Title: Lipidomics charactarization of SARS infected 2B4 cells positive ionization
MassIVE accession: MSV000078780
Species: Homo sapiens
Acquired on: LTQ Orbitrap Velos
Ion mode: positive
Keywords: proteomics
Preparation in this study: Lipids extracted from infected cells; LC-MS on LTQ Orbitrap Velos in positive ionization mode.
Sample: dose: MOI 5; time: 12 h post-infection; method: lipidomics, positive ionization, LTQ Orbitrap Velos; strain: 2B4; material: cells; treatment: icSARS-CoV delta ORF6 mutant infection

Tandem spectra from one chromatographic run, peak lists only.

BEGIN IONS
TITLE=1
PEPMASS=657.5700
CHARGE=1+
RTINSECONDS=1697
639.5300 25
373.2972 22
372.2996 100
371.3007 60
342.3017 66
341.2935 56
298.2429 20
297.2057 19
268.2271 18
267.2244 20
215.0996 18
204.1375 21
203.1454 33
201.0926 19
END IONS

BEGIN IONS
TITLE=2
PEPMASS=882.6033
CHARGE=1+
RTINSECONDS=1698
865.6505 19
864.5765 100
847.6792 11
846.7476 14
836.6596 11
822.6562 10
795.6082 35
697.6487 17
683.5972 11
627.7048 27
622.6329 45
621.5779 11
544.4280 31
184.1055 12
END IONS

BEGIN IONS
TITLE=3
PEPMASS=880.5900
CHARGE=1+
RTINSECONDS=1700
863.6716 23
862.5607 100
845.6976 15
844.6296 21
824.6522 8
820.5882 8
794.6132 8
793.6265 20
695.6282 8
681.5765 9
605.5895 20
579.6841 13
570.4879 7
184.0324 14
END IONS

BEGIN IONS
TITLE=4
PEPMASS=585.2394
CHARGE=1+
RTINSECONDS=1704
568.1366 100
566.5214 3
529.3524 2
339.9658 18
211.1365 27
END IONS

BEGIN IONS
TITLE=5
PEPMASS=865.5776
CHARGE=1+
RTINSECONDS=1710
848.6608 15
847.6398 51
829.5596 7
819.3947 6
806.5799 5
805.8143 4
764.6785 4
680.5728 100
679.5697 9
666.7192 9
654.5978 43
653.6163 6
639.4121 4
605.6276 28
END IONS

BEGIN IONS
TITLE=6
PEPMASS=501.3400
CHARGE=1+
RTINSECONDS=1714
471.3792 8
465.2918 13
463.2944 12
445.2773 100
444.2734 54
443.2700 5
427.2386 5
401.1789 18
389.2144 45
388.2112 40
387.2078 9
333.1512 7
332.1486 10
191.1428 35
END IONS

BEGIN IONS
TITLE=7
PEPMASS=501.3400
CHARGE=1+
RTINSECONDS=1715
445.2565 42
444.3118 100
443.3583 14
END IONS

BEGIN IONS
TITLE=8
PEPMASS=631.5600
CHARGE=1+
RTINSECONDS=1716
613.5024 5
347.2713 3
346.2696 11
345.2708 8
343.3005 26
342.2987 100
341.3008 77
293.2553 5
290.2179 3
289.2338 3
272.2253 8
271.2091 7
267.2203 3
265.2305 3
END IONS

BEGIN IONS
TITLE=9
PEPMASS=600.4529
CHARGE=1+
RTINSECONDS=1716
544.3627 10
543.3633 2
488.3002 12
487.2959 4
314.2770 3
313.2739 5
298.3118 2
263.1622 3
102.1277 100
95.0854 3
END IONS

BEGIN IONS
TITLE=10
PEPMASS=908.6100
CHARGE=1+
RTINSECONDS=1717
891.6374 20
890.6898 100
879.6520 24
873.8077 16
872.6938 14
723.4629 19
712.6510 14
650.6222 32
648.6082 93
647.6443 12
622.9271 10
607.7261 9
570.4692 10
282.9492 13
END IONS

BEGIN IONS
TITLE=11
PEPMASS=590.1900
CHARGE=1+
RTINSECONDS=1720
573.4140 100
572.5419 41
571.5085 17
554.5757 4
534.3465 9
533.4189 9
531.4051 7
530.4686 11
449.3833 12
442.1788 4
307.2954 6
303.2004 5
298.3430 6
265.2899 5
END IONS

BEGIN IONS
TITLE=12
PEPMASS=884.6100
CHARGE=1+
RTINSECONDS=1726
876.3192 7
867.5549 17
866.5509 100
856.6971 10
849.6219 12
848.7308 15
797.6835 6
726.6158 8
628.6198 8
625.6362 7
624.5939 13
524.5041 11
283.0789 11
184.0855 12
END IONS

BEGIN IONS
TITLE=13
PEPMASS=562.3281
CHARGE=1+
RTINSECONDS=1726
545.4025 11
544.4457 45
516.3637 100
506.3066 67
503.3944 19
329.1548 11
328.1515 69
311.1587 34
270.2276 9
255.0844 23
252.1027 49
224.0908 12
208.1198 10
206.1079 30
END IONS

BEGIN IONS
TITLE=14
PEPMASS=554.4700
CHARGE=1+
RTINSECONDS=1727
554.4683 100
536.4576 13
535.4551 5
343.2315 1
300.3166 4
299.3132 8
298.3102 5
282.1779 1
281.1741 1
197.1434 1
196.1411 2
195.1377 3
END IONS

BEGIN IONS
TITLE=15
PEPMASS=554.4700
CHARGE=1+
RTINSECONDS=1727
537.1880 3
536.5043 61
535.5652 100
534.5953 2
498.4332 3
300.3230 7
299.3453 28
298.3317 20
282.2022 3
281.1961 3
196.1552 2
195.1247 3
END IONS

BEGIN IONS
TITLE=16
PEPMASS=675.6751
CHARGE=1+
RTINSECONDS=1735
338.3383 12
274.0215 6
272.0019 7
185.0767 26
184.0731 100
END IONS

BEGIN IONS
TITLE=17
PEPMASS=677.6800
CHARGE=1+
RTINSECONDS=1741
660.5281 5
659.4872 4
621.3696 8
617.5068 4
603.3621 3
340.3033 52
339.3217 100
338.3221 51
322.2906 5
321.2784 3
184.0204 10
END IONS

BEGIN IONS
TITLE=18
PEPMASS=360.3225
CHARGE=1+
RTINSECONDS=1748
360.3195 100
350.3496 2
345.0259 2
343.2629 20
342.2384 30
341.2942 6
332.2754 2
324.1786 3
305.1541 5
304.2264 26
298.2782 4
286.2083 2
268.2996 3
262.1339 2
END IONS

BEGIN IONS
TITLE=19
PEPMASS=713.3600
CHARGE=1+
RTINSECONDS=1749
579.4434 100
578.4412 30
558.4581 3
556.5236 3
533.5272 3
521.7977 3
445.3716 11
444.3672 10
299.3133 25
298.3099 37
211.0375 5
184.0737 7
155.0104 14
119.0853 14
END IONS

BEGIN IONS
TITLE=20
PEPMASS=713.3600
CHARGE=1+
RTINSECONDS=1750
696.3801 51
695.6456 14
657.4065 6
650.2913 7
579.4773 100
578.4833 93
577.8242 6
298.2844 5
END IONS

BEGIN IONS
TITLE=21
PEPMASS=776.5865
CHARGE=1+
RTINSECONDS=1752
758.6255 72
592.2920 4
591.5702 100
577.5657 40
184.0128 50
END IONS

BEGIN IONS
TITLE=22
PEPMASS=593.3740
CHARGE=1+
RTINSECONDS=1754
584.8305 13
575.5117 59
574.4998 15
557.5078 8
547.4753 37
537.3345 100
536.3962 19
519.3832 15
459.3224 9
314.3302 8
299.2786 11
298.2744 29
267.2938 7
266.2208 7
END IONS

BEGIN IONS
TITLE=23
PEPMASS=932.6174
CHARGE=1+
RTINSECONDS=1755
932.6089 100
915.6248 19
914.6768 71
897.7419 13
896.6645 11
803.4430 35
785.5325 32
747.4655 99
691.4064 52
635.3979 29
579.3839 17
525.3550 69
469.2907 31
287.0354 36
END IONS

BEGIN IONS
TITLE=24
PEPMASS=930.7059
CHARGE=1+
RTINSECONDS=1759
913.6021 23
912.6916 100
899.7358 16
874.6786 18
670.5829 24
669.9771 12
638.5297 11
637.7055 14
606.7713 11
590.2126 14
568.4070 11
487.2457 11
299.0960 31
286.9544 32
END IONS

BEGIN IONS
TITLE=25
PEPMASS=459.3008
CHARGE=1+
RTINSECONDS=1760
459.2946 100
405.7861 2
403.2327 59
402.2268 16
347.1758 44
346.1654 4
339.2860 4
319.8078 2
291.1141 22
280.7147 2
277.8303 2
235.0495 3
148.8973 2
137.8238 2
END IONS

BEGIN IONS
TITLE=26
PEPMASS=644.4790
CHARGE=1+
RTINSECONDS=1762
627.5568 33
626.5150 45
625.5712 14
587.6852 13
569.5970 17
360.2384 30
359.2688 100
342.2971 21
341.2888 80
303.2121 23
285.2115 43
267.2017 26
191.1329 29
132.0790 62
END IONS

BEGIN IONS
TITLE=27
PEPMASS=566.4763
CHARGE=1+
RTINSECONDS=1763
549.4904 3
548.5118 100
510.3708 3
509.4189 2
356.2425 4
316.2981 2
298.2914 15
295.1643 4
271.2524 5
270.2656 5
END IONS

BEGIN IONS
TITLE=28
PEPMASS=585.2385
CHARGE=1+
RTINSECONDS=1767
568.8630 3
568.2416 100
567.6018 17
566.5397 9
529.3689 22
528.5030 4
473.3253 3
374.3053 3
340.0000 21
299.3158 2
298.2535 4
270.2535 4
211.1626 28
END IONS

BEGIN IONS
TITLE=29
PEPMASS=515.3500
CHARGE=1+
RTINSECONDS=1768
459.2921 100
458.2895 30
457.2796 3
433.3281 7
415.3165 11
403.2302 47
402.2262 34
401.2202 5
363.2511 4
347.1664 7
346.1632 9
333.2392 4
270.2784 3
END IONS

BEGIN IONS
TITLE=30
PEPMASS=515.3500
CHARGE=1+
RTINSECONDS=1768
459.9326 2
459.2891 38
458.3537 100
457.4006 14
END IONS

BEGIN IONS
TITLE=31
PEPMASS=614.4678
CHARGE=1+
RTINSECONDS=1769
597.3708 100
596.3190 73
579.4189 22
578.5009 10
558.4657 33
557.4186 10
513.4657 10
481.2115 34
328.3384 26
327.3423 46
287.2479 8
270.3101 13
269.2682 23
203.2189 12
END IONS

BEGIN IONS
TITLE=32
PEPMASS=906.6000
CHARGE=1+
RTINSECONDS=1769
897.6473 12
889.6692 29
888.6191 100
880.2704 15
871.7422 21
870.6824 12
862.8950 12
821.5594 15
734.5450 12
650.2852 17
646.6557 67
645.6049 14
607.6557 13
605.5704 14
END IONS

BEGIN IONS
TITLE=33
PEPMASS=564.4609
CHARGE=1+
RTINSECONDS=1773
547.4235 2
546.4348 31
508.4118 26
423.3531 4
332.2775 6
321.1646 2
316.2721 9
270.9975 6
270.2317 100
265.0905 9
254.2561 2
221.0541 2
END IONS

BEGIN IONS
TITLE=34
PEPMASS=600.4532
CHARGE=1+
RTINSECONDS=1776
583.5135 18
582.5437 25
572.4282 5
565.4628 3
564.6245 4
544.4646 13
543.5345 4
513.4553 25
325.3072 4
314.2714 51
313.2998 100
298.3520 4
269.2534 9
203.2057 4
END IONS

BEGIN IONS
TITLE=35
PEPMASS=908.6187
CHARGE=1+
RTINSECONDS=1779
891.7496 33
890.6651 61
873.6713 27
872.7038 13
849.6609 13
767.7083 10
650.5772 24
649.4595 10
648.5569 100
647.6442 15
628.6673 17
591.6127 21
570.3397 11
283.1255 20
END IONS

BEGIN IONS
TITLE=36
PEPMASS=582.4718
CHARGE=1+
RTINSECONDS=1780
565.4944 5
564.4931 70
526.3107 8
456.3310 6
373.3201 62
372.3174 100
354.2610 4
342.3869 4
316.3246 56
311.1724 4
299.2759 3
298.3011 67
295.1627 2
END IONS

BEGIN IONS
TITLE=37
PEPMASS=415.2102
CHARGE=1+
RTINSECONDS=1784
397.3226 5
295.0978 12
277.0743 4
271.2607 23
270.2606 100
172.1042 7
171.0983 50
133.0072 2
127.0537 3
119.0385 51
END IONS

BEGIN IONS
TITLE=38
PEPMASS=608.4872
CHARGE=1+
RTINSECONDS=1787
591.4705 3
590.4987 25
552.3716 4
337.1501 5
299.2560 4
298.2678 100
266.2253 2
END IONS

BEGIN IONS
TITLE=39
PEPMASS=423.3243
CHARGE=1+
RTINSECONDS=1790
423.3295 100
408.2685 24
407.3083 1
406.2877 2
405.3234 20
404.4431 2
395.3682 6
368.2296 1
367.2493 63
366.2682 1
357.4086 1
353.2062 3
339.1839 3
311.1690 3
END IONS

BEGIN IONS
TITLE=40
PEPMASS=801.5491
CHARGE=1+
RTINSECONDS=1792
784.5338 28
783.7705 14
782.6069 6
728.3578 8
621.4601 3
620.4391 3
616.5188 3
581.4281 2
580.3922 3
560.2349 4
219.1248 100
203.0786 6
183.9863 11
END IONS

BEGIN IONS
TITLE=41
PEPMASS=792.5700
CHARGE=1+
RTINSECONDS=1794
774.6385 7
651.5639 2
608.2925 3
607.5878 100
606.6306 19
605.6122 13
184.0411 4
END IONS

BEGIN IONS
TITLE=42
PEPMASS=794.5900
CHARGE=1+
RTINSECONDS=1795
777.6508 21
776.5594 79
759.2127 13
653.6418 37
609.5763 88
608.6388 31
607.5974 38
551.5596 13
549.5192 29
523.5109 61
521.5240 34
436.2711 21
408.2878 20
184.0050 100
END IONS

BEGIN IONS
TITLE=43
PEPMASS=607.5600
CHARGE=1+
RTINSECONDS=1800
590.5189 24
589.5533 3
551.2991 14
342.3823 2
337.1770 5
322.2562 2
298.2787 100
281.0583 2
268.2877 4
267.2098 6
266.2036 12
265.1895 9
248.2904 2
247.1976 2
END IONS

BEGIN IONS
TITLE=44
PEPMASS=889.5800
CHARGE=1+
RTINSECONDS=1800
720.9034 5
607.5546 16
606.5516 6
551.4399 5
542.3454 5
505.2306 7
352.2488 5
347.3291 5
330.1772 6
285.0223 21
284.0211 30
283.0181 100
204.7673 5
184.0729 30
END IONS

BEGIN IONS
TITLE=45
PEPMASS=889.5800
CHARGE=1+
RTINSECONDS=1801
872.6439 14
871.6382 32
860.7503 5
647.5549 5
629.5726 100
628.6199 17
627.6506 12
607.5557 20
606.6895 5
605.5339 7
505.2755 20
285.0220 6
284.0460 11
282.9897 31
END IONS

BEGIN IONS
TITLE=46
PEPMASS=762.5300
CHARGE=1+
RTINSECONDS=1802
745.3124 2
744.5955 41
621.5188 2
578.1650 4
577.5324 100
563.5659 4
185.0001 4
184.0122 28
END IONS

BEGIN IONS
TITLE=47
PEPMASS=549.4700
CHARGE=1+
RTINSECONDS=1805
549.4701 100
493.4066 1
306.2138 2
305.2103 2
289.2931 1
288.2889 1
271.2820 32
270.2786 41
220.1773 9
219.1740 15
END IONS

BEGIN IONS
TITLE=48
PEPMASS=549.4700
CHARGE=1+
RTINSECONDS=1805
531.4637 6
493.3655 18
492.4345 6
306.1728 6
305.1511 9
271.2269 65
270.2300 100
220.1342 11
219.1179 19
END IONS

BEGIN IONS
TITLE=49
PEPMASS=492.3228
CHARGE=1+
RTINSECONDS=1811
476.1417 3
475.3319 100
474.4642 33
456.4712 4
436.2855 33
435.2858 4
422.2875 2
419.3701 4
288.3036 3
286.2468 17
270.2502 18
227.2432 3
211.1747 2
210.1730 8
END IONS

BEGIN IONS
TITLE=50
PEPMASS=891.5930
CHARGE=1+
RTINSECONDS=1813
874.6313 11
873.6729 75
862.5809 21
855.5634 7
706.6161 100
705.7511 10
631.7476 28
611.4299 9
609.5871 14
605.5688 7
539.1897 15
507.4618 10
506.2845 10
505.2403 12
END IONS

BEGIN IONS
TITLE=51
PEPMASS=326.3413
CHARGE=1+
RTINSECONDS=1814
309.2440 56
308.1348 100
298.2908 26
291.1596 10
290.2016 17
284.2660 12
280.1913 9
271.1976 16
270.1250 81
269.2278 35
256.2180 8
250.9977 43
229.1522 11
213.2004 8
END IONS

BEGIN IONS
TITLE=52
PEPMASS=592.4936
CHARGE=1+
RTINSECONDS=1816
575.4670 6
574.5161 45
536.3626 3
321.1867 18
316.3005 2
299.3131 4
298.2727 100
265.1844 5
END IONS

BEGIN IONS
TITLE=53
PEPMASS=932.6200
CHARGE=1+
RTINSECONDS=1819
915.7072 28
914.6361 100
897.6636 18
886.7205 16
876.6548 12
873.6696 15
850.3311 7
830.5463 7
785.4565 9
566.5846 8
341.2254 7
287.9857 14
286.9939 38
255.2387 9
END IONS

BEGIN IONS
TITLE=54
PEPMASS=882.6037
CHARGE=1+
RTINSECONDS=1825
865.5804 17
864.5994 100
847.7685 9
838.6996 8
823.7032 11
795.6654 39
784.7852 9
683.6926 10
627.6851 17
625.7304 9
622.5287 91
621.6245 11
578.2185 8
283.0471 15
END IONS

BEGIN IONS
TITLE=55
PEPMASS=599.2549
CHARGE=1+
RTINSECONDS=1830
582.7314 2
582.1229 100
580.4340 4
543.3546 9
542.3412 3
339.9536 19
313.2531 49
269.2037 4
225.1727 33
END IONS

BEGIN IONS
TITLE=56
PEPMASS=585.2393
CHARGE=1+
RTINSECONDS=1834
568.2937 100
567.6837 87
566.4902 25
529.3370 79
528.3688 15
473.2354 8
339.9765 26
325.2518 10
299.2770 8
298.2777 24
297.1584 13
270.2666 7
269.2202 9
211.1604 32
END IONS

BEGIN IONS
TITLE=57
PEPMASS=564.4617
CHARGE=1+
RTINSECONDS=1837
547.4437 2
546.4899 24
528.3521 14
509.0219 3
508.4025 61
458.3317 2
332.3014 3
321.1867 3
270.2685 100
265.1089 11
254.2627 4
221.0600 2
END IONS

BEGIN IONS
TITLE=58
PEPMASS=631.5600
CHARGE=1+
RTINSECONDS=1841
613.4951 5
575.4324 3
557.5655 4
347.2602 10
346.2399 4
345.2593 3
343.3037 4
342.2788 13
341.2845 100
293.2289 3
291.2242 6
273.2026 7
267.2047 5
265.2310 3
END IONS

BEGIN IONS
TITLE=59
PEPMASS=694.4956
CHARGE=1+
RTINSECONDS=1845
551.3285 14
528.3999 5
495.2693 11
324.8356 5
323.7862 5
311.2944 7
187.1267 5
186.0758 5
185.0759 13
184.0729 100
166.8176 5
163.1039 5
END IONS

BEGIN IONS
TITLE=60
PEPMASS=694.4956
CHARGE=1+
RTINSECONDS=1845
677.4548 5
676.5211 21
659.4656 3
638.3975 33
637.4726 4
608.3970 4
607.4254 100
582.3438 4
514.4818 3
337.2722 10
319.2504 4
311.3210 3
309.3196 5
184.0092 15
END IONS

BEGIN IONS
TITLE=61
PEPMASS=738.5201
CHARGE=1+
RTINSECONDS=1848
591.3850 2
537.2102 3
435.5268 2
309.2547 2
309.0192 2
244.1579 3
218.1026 5
188.0589 3
186.0770 7
185.0763 14
184.0729 100
155.0095 4
132.1380 74
124.9991 4
END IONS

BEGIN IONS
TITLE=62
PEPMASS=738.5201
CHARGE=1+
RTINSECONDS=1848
721.5235 17
720.4796 99
703.6693 10
682.4917 10
640.5913 6
597.5007 56
475.3260 8
378.2518 14
375.2427 93
364.2423 32
218.1614 9
186.0306 9
184.9676 18
183.9885 100
END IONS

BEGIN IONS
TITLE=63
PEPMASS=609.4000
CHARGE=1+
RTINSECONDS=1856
591.4833 5
590.4760 7
553.3348 17
552.3303 4
497.2720 42
496.2680 20
495.2684 2
337.2010 7
299.3132 28
298.3101 100
281.1378 4
237.1111 3
109.1009 2
95.0855 4
END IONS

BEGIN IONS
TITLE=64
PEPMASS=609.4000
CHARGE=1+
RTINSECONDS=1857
591.5150 4
590.5411 3
576.5361 4
575.5386 2
554.0903 5
553.3583 100
552.4111 39
551.4620 3
497.3223 9
496.3305 6
299.2953 4
298.3030 15
END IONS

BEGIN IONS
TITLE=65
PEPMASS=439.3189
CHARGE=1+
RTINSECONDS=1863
422.3366 3
421.3425 18
420.3649 4
411.3615 3
384.1891 6
383.2550 100
382.2903 9
355.2878 3
327.0948 18
299.2108 3
271.2617 3
243.1636 4
233.1263 13
187.1052 3
END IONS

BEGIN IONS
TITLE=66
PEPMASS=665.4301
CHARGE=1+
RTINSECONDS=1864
647.4400 100
610.0629 3
609.3691 67
591.3690 12
553.3059 6
499.3339 8
443.2375 12
END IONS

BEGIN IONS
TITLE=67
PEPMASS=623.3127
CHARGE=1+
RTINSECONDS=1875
606.2414 51
568.0049 4
567.3514 100
511.2829 10
357.0372 3
322.0185 16
267.2397 29
END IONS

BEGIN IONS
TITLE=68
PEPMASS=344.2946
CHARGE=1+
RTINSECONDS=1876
344.2939 100
330.3376 5
329.2652 10
328.0927 2
327.1797 17
326.2724 17
325.3070 3
298.2776 6
289.1726 2
288.3243 17
287.2675 2
258.2262 2
241.2163 3
185.2073 2
END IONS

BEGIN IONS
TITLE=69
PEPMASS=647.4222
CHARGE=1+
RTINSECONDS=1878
630.4520 3
629.5621 8
628.6073 4
592.4083 6
591.4154 100
536.3389 16
535.3483 60
480.2928 13
479.2934 46
424.2417 3
423.2059 11
379.3181 4
233.1553 2
184.0400 2
END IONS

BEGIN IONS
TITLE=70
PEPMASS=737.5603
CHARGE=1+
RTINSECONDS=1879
720.5773 14
719.5349 40
681.5790 17
639.5014 10
601.5447 11
596.4869 8
578.6767 9
552.5522 15
497.3754 13
496.4057 7
475.4026 14
263.2111 20
185.0127 21
184.0380 100
END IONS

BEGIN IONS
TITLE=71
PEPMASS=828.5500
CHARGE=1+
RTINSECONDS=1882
810.6506 15
809.6611 2
643.6110 21
630.2615 3
629.5688 100
628.5762 8
627.5947 4
183.9917 37
END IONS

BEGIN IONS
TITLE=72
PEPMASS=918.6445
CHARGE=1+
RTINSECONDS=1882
842.4542 3
829.9666 4
711.6033 3
567.3643 8
511.3040 38
493.8115 3
455.2412 34
399.1793 100
219.1739 34
205.1224 4
186.0005 4
184.0730 17
163.1108 5
149.0588 7
END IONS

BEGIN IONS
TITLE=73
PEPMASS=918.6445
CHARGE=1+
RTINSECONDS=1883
733.3004 16
678.0259 3
677.2816 65
675.9880 2
623.4504 5
622.2166 2
621.3197 89
620.6763 19
567.3872 4
565.2237 100
563.7402 3
511.3194 26
455.2258 12
399.1615 13
END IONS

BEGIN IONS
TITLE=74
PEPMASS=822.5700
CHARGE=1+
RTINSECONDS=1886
805.7507 5
804.5916 100
637.5864 12
577.5294 6
551.5261 10
549.5234 13
523.5082 7
496.3323 14
184.0135 6
END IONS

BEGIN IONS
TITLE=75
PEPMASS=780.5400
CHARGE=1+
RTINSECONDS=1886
762.5771 22
734.6489 4
666.4763 4
650.4829 8
639.5440 15
622.5124 9
621.4606 7
593.4263 9
537.5546 5
509.4387 4
420.3309 4
186.0082 8
185.0149 20
184.0043 100
END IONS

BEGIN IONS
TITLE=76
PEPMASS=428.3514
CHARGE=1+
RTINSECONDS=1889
411.2556 18
410.3816 16
409.3516 4
372.2795 4
354.9910 100
341.0000 4
318.8847 5
316.2987 4
311.2607 6
309.2502 4
299.0406 83
288.2397 34
270.2366 5
242.9990 15
END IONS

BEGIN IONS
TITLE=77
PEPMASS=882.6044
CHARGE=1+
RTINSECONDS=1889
882.5986 28
804.9020 6
648.4550 6
608.3173 6
451.4680 7
421.4762 6
383.3683 6
343.9682 6
283.0190 40
215.7691 6
201.9142 6
184.0730 100
103.0555 8
END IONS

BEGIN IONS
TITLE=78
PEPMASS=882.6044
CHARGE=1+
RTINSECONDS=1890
864.7734 79
864.1060 23
846.7114 10
796.4811 9
795.4901 56
683.6060 15
623.7326 11
622.4924 100
621.5975 21
604.3601 11
558.5934 15
557.6920 10
283.0757 23
184.1148 13
END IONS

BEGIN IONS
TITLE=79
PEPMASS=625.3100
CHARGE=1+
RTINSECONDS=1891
608.2990 69
607.6127 21
606.8398 10
569.3587 100
568.3705 93
567.4086 11
513.2784 9
512.2768 10
341.2844 20
339.2816 37
323.9919 13
269.2237 12
268.2261 9
267.2165 30
END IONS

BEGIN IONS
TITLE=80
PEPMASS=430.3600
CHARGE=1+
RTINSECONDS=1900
386.9975 3
374.3316 3
360.0288 10
342.0165 5
328.2723 8
311.2944 100
268.2266 3
239.9836 3
229.1664 3
208.9528 4
171.1382 7
145.1810 3
127.0512 3
98.9842 20
END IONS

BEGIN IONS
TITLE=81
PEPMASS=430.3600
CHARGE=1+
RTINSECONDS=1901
413.3150 34
412.4682 41
357.2212 90
356.3872 71
341.9979 17
328.3419 11
320.9091 23
318.9666 9
311.3041 100
301.1764 58
300.2360 51
298.7180 11
245.1247 10
244.1041 15
END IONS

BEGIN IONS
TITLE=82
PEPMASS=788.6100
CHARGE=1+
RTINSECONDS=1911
770.6323 18
603.5823 100
522.3536 9
183.9973 23
END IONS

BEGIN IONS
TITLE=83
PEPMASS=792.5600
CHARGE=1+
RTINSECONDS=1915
651.5629 3
608.4297 2
607.5741 100
606.6165 19
605.5998 14
184.0068 3
END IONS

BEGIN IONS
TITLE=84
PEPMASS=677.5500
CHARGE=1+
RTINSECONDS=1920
660.4196 4
659.5445 20
621.4974 10
617.4357 3
185.9994 14
184.9961 35
184.0059 100
END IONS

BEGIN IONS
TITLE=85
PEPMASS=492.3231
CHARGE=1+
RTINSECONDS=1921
475.9117 6
475.3067 89
474.4784 100
473.5239 6
456.3576 6
455.3810 6
446.2897 8
445.2902 5
437.1832 11
436.2676 31
435.3083 7
286.2577 14
270.2556 6
264.2489 7
END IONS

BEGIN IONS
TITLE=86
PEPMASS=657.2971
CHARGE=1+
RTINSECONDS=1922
640.9338 3
640.2755 100
639.6743 18
638.5609 5
601.3888 3
600.3690 3
598.4780 14
474.4755 5
373.2848 3
372.2722 3
369.2976 3
341.2356 3
283.1931 34
183.9967 13
END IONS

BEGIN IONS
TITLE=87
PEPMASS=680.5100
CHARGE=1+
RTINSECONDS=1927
186.0775 12
185.0768 26
184.0732 100
END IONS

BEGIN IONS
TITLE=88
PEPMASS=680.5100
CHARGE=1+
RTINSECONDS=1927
662.5054 2
624.4346 7
186.0149 11
185.0048 32
184.0271 100
END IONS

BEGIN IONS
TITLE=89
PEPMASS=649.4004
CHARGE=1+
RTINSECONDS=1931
593.3355 5
537.2751 80
481.2124 100
425.1504 49
387.1708 3
369.0872 10
184.0730 8
END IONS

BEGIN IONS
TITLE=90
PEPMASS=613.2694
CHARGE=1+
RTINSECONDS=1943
596.1567 100
594.5684 4
557.3479 6
339.9547 19
327.2485 4
239.1600 50
END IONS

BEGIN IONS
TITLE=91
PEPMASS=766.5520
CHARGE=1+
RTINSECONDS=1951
749.5262 12
748.5753 23
707.4790 5
706.5861 7
679.4865 3
625.5375 49
581.5975 5
406.2714 6
403.2797 16
377.3162 6
375.2834 5
364.2519 6
184.9620 3
184.0122 100
END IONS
